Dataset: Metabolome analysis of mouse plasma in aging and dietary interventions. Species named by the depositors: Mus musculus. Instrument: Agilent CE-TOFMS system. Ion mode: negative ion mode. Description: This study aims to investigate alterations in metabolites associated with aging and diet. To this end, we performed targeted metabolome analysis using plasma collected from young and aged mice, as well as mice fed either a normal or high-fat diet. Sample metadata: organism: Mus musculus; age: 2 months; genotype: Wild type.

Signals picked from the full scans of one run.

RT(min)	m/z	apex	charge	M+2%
21.03	121.175	2.4e3	-	-
21.03	121.380	2.1e3	-	-
21.05	118.274	1.9e3	-	-
21.05	61.522	1.8e3	-	-
21.06	122.041	2.5e3	-	-
21.06	118.210	1.9e3	-	-
21.08	60.319	5.3e3	-	-
21.08	118.147	1.8e3	-	-
21.08	118.704	1.6e3	-	-
21.09	58.784	4.1e3	-	-
21.09	60.677	3.3e3	-	-
21.09	121.611	1.6e3	-	-
21.10	60.184	6.6e3	-	-
21.10	62.144	1.3e3	-	-
21.11	120.894	2.4e3	-	-
21.14	60.790	2.9e3	-	-
21.14	61.422	1.9e3	-	-
21.14	292.140	1.6e3	-	-
21.16	121.182	2.3e3	-	-
21.16	118.558	1.9e3	-	-
21.16	77.022	1.7e3	-	-
21.17	58.762	4.2e3	-	-
21.17	194.988	2.3e3	-	-
21.17	92.676	1.4e3	-	-
21.18	61.171	2.4e3	-	-
21.18	61.609	1.7e3	-	-
21.19	61.089	3.1e3	-	-
21.19	118.742	1.6e3	-	-
21.19	121.701	1.5e3	-	-
21.20	120.172	7.1e3	-	-
21.20	60.717	3.2e3	-	-
21.20	123.993	1.8e3	-	-
21.20	682.024	1.8e3	-	-
21.20	61.773	1.4e3	-	-
21.21	118.394	2.0e3	-	-
21.21	106.025	1.9e3	-	-
21.21	118.691	1.5e3	-	-
21.22	122.046	2.6e3	-	-
21.22	94.992	1.6e3	-	-
21.24	60.202	6.3e3	-	-
21.24	58.820	4.4e3	-	-
21.24	61.938	1.4e3	-	-
21.25	61.500	1.8e3	-	-
21.25	77.024	1.6e3	-	-
21.25	92.693	1.4e3	-	-
21.26	92.162	5.7e3	-	-
21.27	60.378	4.7e3	-	-
21.27	65.996	1.5e3	-	-
21.27	150.048	1.4e3	-	-
21.28	92.358	2.9e3	-	-
21.29	118.526	1.8e3	-	-
21.29	180.087	1.4e3	-	-
21.30	61.627	1.7e3	-	-
21.31	59.949	7.5e3	-	-
21.31	120.357	4.5e3	-	-
21.31	121.816	1.4e3	-	-
21.32	60.690	3.3e3	-	-
21.32	60.894	2.6e3	-	-
21.32	61.372	1.8e3	-	-
21.34	60.419	4.3e3	-	-
21.36	61.737	1.5e3	-	-
21.37	194.984	2.4e3	-	-
21.39	92.403	2.7e3	-	-
21.39	61.144	2.5e3	-	-
21.40	120.351	4.9e3	-	-
21.40	62.028	2.5e3	-	-
21.41	121.675	1.6e3	-	-
21.42	60.166	6.9e3	-	-
21.42	92.313	3.5e3	-	-
21.42	62.153	1.3e3	-	-
21.44	120.689	3.2e3	-	-
21.44	61.244	2.2e3	-	-
21.44	121.367	2.0e3	-	-
21.44	61.445	1.8e3	-	-
21.44	121.637	1.5e3	-	-
21.45	59.868	8.6e3	-	-
21.45	120.204	6.1e3	-	-
21.45	120.856	2.5e3	-	-
21.45	77.023	2.0e3	-	-
21.46	118.223	2.0e3	-	-
21.46	124.039	1.6e3	-	-
21.47	60.686	3.3e3	-	-
21.47	118.628	1.8e3	-	-
21.47	61.714	1.5e3	-	-
21.47	62.085	1.3e3	-	-
21.48	58.829	4.2e3	-	-
21.48	106.021	1.9e3	-	-
21.49	120.242	5.7e3	-	-
21.49	121.304	2.2e3	-	-
21.49	121.598	1.6e3	-	-
21.50	60.591	3.5e3	-	-
21.50	106.025	2.0e3	-	-
21.50	121.535	1.8e3	-	-
21.51	59.904	7.9e3	-	-
21.51	60.184	6.7e3	-	-
21.51	120.926	2.4e3	-	-
21.51	61.417	1.9e3	-	-
21.51	61.865	1.4e3	-	-
21.52	123.993	1.7e3	-	-
21.54	137.047	2.1e3	-	-
21.55	58.749	4.1e3	-	-
21.56	60.822	2.7e3	-	-
21.57	61.345	1.9e3	-	-
21.58	120.497	4.0e3	-	-
21.58	118.749	1.8e3	-	-
21.59	61.281	2.0e3	-	-
21.59	118.552	1.9e3	-	-
21.60	61.595	1.8e3	-	-
21.60	89.025	1.4e3	-	-
21.61	61.167	2.6e3	-	-
21.61	118.223	1.9e3	-	-
21.62	119.841	8.1e3	-	-
21.62	92.542	1.9e3	-	-
21.62	118.933	1.8e3	-	-
21.62	121.784	1.5e3	-	-
21.64	119.873	7.7e3	-	-
21.64	120.210	6.1e3	-	-
21.65	120.881	2.4e3	-	-
21.65	61.947	1.4e3	-	-
21.67	60.238	5.7e3	-	-
21.67	94.992	1.7e3	-	-
21.67	118.881	1.5e3	-	-
21.68	58.762	4.2e3	-	-
21.68	120.434	4.2e3	-	-
21.68	121.945	1.4e3	-	-
21.68	61.920	1.4e3	-	-
21.69	121.701	1.5e3	-	-
21.69	141.014	1.4e3	-	-
21.70	120.172	7.1e3	-	-
21.70	61.500	1.7e3	-	-
21.73	118.539	1.9e3	-	-
21.74	58.735	4.2e3	-	-
21.74	123.990	1.8e3	-	-
21.74	89.027	1.3e3	-	-
21.75	58.971	4.4e3	-	-
21.75	58.838	4.1e3	-	-
21.77	60.328	5.1e3	-	-
21.78	60.202	6.5e3	-	-
21.78	61.463	1.9e3	-	-
21.79	61.938	1.3e3	-	-
21.80	77.022	1.8e3	-	-
21.81	60.184	6.9e3	-	-
21.81	94.016	4.4e3	-	-
21.81	682.030	1.6e3	-	-
21.81	61.916	1.4e3	-	-
21.83	118.565	1.8e3	-	-
21.84	119.809	8.6e3	-	-
21.85	58.793	4.3e3	-	-
21.85	121.303	2.0e3	-	-
21.86	58.553	3.0e3	-	-
21.86	62.031	2.4e3	-	-
21.86	121.958	1.4e3	-	-
21.87	92.190	5.1e3	-	-
21.87	75.984	2.1e3	-	-
21.87	121.361	2.0e3	-	-
21.87	124.040	1.7e3	-	-
21.88	123.989	1.7e3	-	-
21.88	65.997	1.4e3	-	-
21.89	120.523	3.7e3	-	-
21.89	120.708	3.0e3	-	-
21.89	61.709	1.6e3	-	-
21.90	62.028	2.3e3	-	-
21.90	94.992	1.6e3	-	-
21.91	120.408	4.4e3	-	-
21.93	60.654	3.4e3	-	-
21.93	124.035	1.7e3	-	-
21.93	121.817	1.3e3	-	-
21.95	72.992	1.4e3	-	-
21.95	344.977	1.3e3	-	-
21.97	58.512	2.4e3	-	-
21.97	118.223	1.8e3	-	-
21.98	60.768	3.0e3	-	-
21.98	144.995	2.2e3	-	-
21.98	121.688	1.6e3	-	-
21.99	144.990	2.2e3	-	-
21.99	123.993	2.0e3	-	-
22.01	58.972	4.5e3	-	-
22.01	61.294	2.2e3	-	-
22.01	61.618	1.6e3	-	-
22.04	60.202	6.1e3	-	-
22.04	60.572	3.7e3	-	-
22.04	61.090	3.0e3	-	-
22.05	60.527	3.7e3	-	-
22.05	122.037	2.8e3	-	-
22.07	58.758	4.3e3	-	-
22.07	118.343	2.0e3	-	-
22.07	61.696	1.6e3	-	-
22.09	92.447	2.5e3	-	-
22.10	60.410	4.4e3	-	-
22.11	121.586	1.6e3	-	-
22.11	61.778	1.5e3	-	-
22.13	118.539	1.8e3	-	-
22.14	66.000	1.3e3	-	-
22.16	120.280	5.3e3	-	-
22.16	61.153	2.5e3	-	-
22.16	92.671	1.5e3	-	-
22.17	58.971	4.3e3	-	-
22.17	61.208	2.4e3	-	-
22.17	120.958	2.3e3	-	-
22.17	62.066	1.4e3	-	-
